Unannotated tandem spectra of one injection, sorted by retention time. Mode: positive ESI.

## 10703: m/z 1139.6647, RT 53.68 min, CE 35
1010.4930   5
1081.5503   100
1121.5795   38

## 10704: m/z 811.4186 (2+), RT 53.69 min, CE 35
666.2489   16
666.9897   4
680.2305   52
680.9731   15
722.8818   14
728.1224   7
736.7929   100
737.4323   31
788.5042   23
793.7331   9
802.1081   5
995.4085   4
1065.4016   5
1066.4701   7
1164.4996   7
1165.4781   21
1166.4869   7
1221.5780   3
1222.4579   8

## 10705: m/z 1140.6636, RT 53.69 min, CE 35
1011.5498   4
1081.5530   67
1082.5647   100
1121.6096   25
1122.5841   41

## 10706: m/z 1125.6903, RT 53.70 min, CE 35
995.6307   8
996.6339   4
1038.6577   3
1039.7052   3
1066.5410   100
1067.5713   80
1106.5923   23
1107.6373   22

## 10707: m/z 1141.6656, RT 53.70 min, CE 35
1012.6499   4
1055.6099   4
1081.9385   9
1082.7527   58
1083.6201   100
1113.5735   3
1122.5326   17
1123.5630   46

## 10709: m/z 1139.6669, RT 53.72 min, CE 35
1010.4702   4
1053.5946   3
1081.5344   100
1082.5164   4
1121.5541   41

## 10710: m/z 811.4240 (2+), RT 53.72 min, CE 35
666.2032   9
680.2164   40
680.9670   14
722.9570   11
728.1722   6
736.8976   100
737.9769   5
788.5018   16
793.6926   8
802.0765   3
995.4161   4
1065.3540   3
1066.4634   7
1164.6499   7
1165.5250   14
1166.6259   4
1222.5302   6

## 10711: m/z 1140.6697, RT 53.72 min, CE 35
1011.5583   4
1081.5488   45
1082.5627   100
1121.7054   19
1122.6292   36

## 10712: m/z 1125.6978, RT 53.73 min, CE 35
995.5977   5
996.5889   6
1039.6095   5
1066.6300   66
1067.6423   100
1097.6379   4
1106.6061   13
1107.6390   26

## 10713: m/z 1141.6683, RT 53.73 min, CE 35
1011.6035   3
1012.5243   4
1082.5580   72
1083.5826   100
1113.5914   3
1122.6167   25
1123.6000   44

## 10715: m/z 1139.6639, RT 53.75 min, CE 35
1010.5552   4
1081.5990   100
1111.5620   3
1121.5867   37

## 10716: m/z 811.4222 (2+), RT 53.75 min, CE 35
308.2577   3
665.7845   5
666.4672   18
679.8392   15
680.5464   71
723.0546   14
728.4179   5
736.7598   100
737.4988   38
788.4949   22
793.6528   12
994.7786   4
1065.4408   4
1066.4939   8
1164.6268   11
1165.5630   17
1166.6011   6
1221.6016   3
1222.5392   9
1223.6179   4

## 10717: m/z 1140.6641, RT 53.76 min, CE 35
1010.4944   3
1011.5774   4
1081.5713   100
1082.5632   95
1111.6560   4
1112.5583   3
1121.5708   36
1122.5719   41

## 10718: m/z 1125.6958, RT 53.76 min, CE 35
995.0669   3
995.7072   6
996.7225   5
1038.6288   4
1065.9525   14
1066.6632   100
1067.6106   68
1096.6006   3
1106.6096   24
1107.6526   18

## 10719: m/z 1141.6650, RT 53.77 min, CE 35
1012.5768   5
1055.5532   4
1082.0067   11
1082.7471   60
1083.6223   100
1122.5804   21
1123.6058   43

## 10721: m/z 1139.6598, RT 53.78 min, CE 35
1010.5090   4
1053.5127   3
1081.5630   100
1121.5533   39

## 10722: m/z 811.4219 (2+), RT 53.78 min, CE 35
308.1827   4
666.2398   19
666.9761   5
680.2480   43
681.0023   13
722.9221   13
728.1048   7
736.8438   100
737.5544   25
788.6122   21
793.7021   10
794.3594   3
995.4626   4
1065.4010   4
1066.4922   9
1164.4656   7
1165.5212   16
1166.5219   6
1221.4613   4
1222.6044   9

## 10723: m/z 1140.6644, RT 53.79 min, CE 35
1011.5261   4
1081.6223   49
1082.6084   100
1112.5206   3
1121.7590   22
1122.6062   36

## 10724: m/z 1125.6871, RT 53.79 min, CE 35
995.4918   4
996.5381   8
1039.6622   3
1066.0511   10
1066.7771   40
1067.6506   100
1097.7543   4
1106.9204   11
1107.6711   26

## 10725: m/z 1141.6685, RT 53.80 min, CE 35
1012.5260   3
1055.7141   3
1082.5023   42
1083.5483   100
1113.6019   3
1122.5413   13
1123.5598   41

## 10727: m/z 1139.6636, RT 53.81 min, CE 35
1010.4817   3
1081.5116   100
1082.5859   4
1121.6079   36

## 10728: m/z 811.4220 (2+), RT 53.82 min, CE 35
666.2477   11
666.9651   4
680.2433   37
681.0137   12
722.8365   10
728.0449   4
736.9005   100
737.9018   6
788.5067   21
793.5833   8
802.1596   4
995.5203   3
1065.3728   4
1066.4481   7
1164.5488   7
1165.5011   14
1166.5037   5
1222.5786   5

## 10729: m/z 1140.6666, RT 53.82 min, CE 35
1010.5325   4
1011.6349   3
1054.6143   3
1081.5884   100
1082.5757   83
1121.5658   35
1122.5884   32

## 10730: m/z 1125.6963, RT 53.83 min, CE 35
995.0806   3
995.7576   4
996.6228   6
1039.6746   4
1066.5291   80
1067.6118   100
1097.5851   4
1106.6534   14
1107.6268   26

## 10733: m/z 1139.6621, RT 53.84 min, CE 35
1010.6478   4
1081.5793   100
1082.5803   3
1111.4688   3
1121.6216   39

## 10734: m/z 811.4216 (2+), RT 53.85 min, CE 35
666.1899   12
666.9575   3
680.2349   41
680.9780   12
722.8033   12
723.5927   4
728.1899   8
736.4317   20
737.0610   100
738.0042   4
788.2892   14
788.9879   8
793.6472   10
995.4165   4
1065.5186   4
1066.4794   8
1164.4885   9
1165.4911   19
1166.5680   6
1222.4911   7

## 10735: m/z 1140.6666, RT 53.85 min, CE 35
1010.5508   5
1011.5352   4
1054.5654   4
1081.5745   95
1082.5596   100
1121.5577   36
1122.5361   43

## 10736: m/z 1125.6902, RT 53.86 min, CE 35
995.7278   4
996.6215   6
1039.6580   3
1066.0061   5
1066.8540   26
1067.6320   100
1097.6917   3
1106.7698   5
1107.6218   27

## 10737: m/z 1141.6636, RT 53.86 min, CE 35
1011.5222   4
1012.6243   3
1082.5574   100
1083.5878   96
1113.5879   3
1122.5793   35
1123.5913   38

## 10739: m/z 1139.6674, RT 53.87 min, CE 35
1010.5631   5
1053.5541   3
1081.5857   100
1082.5432   3
1121.5923   40

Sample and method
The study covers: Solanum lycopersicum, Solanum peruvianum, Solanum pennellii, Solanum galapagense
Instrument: LTQ-FT (Thermo Fisher Scientific)
Sample: tissue: fruit; cultivar: LA1589; organism: Solanum pimpinellifolium
Title: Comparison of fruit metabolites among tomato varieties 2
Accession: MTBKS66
